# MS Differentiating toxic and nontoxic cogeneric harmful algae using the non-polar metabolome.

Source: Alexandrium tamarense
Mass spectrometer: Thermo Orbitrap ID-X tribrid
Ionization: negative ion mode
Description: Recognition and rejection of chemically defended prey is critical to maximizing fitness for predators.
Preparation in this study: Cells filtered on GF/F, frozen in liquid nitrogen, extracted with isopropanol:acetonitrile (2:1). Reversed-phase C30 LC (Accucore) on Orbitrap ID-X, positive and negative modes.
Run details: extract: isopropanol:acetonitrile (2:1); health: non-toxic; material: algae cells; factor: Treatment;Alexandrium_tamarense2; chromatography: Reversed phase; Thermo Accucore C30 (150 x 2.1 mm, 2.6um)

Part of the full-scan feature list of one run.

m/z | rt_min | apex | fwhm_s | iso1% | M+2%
729.516 | 2.17 | 3.0e5 | 7 | - | -
481.427 | 2.17 | 2.4e5 | 3 | - | -
747.367 | 2.18 | 1.2e6 | 5 | 111 | -
537.329 | 2.18 | 1.1e6 | 7 | 40 | -
355.321 | 2.18 | 9.0e5 | 4 | - | -
879.478 | 2.18 | 8.0e5 | 4 | 45 | -
1055.467 | 2.18 | 4.8e5 | 2 | - | -
414.367 | 2.18 | 4.4e5 | 7 | - | -
499.401 | 2.19 | 1.1e6 | 12 | 38 | -
539.233 | 2.19 | 7.6e5 | 3 | - | -
990.515 | 2.19 | 7.1e5 | 3 | - | -
480.378 | 2.19 | 5.9e5 | 9 | - | -
439.274 | 2.19 | 4.8e5 | 3 | - | -
847.452 | 2.19 | 4.6e5 | 4 | 68 | -
559.376 | 2.19 | 2.5e5 | 6 | - | -
503.315 | 2.20 | 1.1e6 | 4 | 25 | 34
301.217 | 2.20 | 6.9e5 | 4 | - | -
725.376 | 2.20 | 6.9e5 | 4 | 69 | -
989.512 | 2.20 | 6.4e5 | 6 | - | -
909.409 | 2.20 | 6.1e5 | 2 | - | -
755.426 | 2.20 | 4.4e5 | 2 | - | -
1261.380 | 2.20 | 4.1e5 | 3 | 104 | -
487.320 | 2.21 | 8.6e5 | 4 | - | -
767.426 | 2.21 | 6.6e5 | 3 | 43 | -
401.143 | 2.21 | 5.2e5 | 3 | - | -
1726.068 | 2.21 | 3.3e5 | 3 | - | -
489.317 | 2.21 | 2.6e5 | 2 | - | -
889.498 | 2.21 | 2.0e5 | 4 | - | -
168.836 | 2.22 | 8.7e5 | 4 | - | -
533.317 | 2.22 | 5.1e5 | 2 | - | -
344.080 | 2.22 | 4.1e5 | 3 | - | -
564.435 | 2.22 | 3.0e5 | 8 | - | -
573.419 | 2.22 | 1.9e5 | 3 | - | -
170.833 | 2.23 | 1.2e6 | 4 | - | -
862.938 | 2.23 | 1.2e6 | 4 | - | -
172.830 | 2.23 | 8.5e5 | 4 | - | -
881.449 | 2.23 | 8.5e5 | 3 | 34 | -
708.888 | 2.23 | 6.3e5 | 3 | - | -
853.477 | 2.23 | 5.8e5 | 4 | - | -
427.380 | 2.23 | 4.9e5 | 7 | - | -
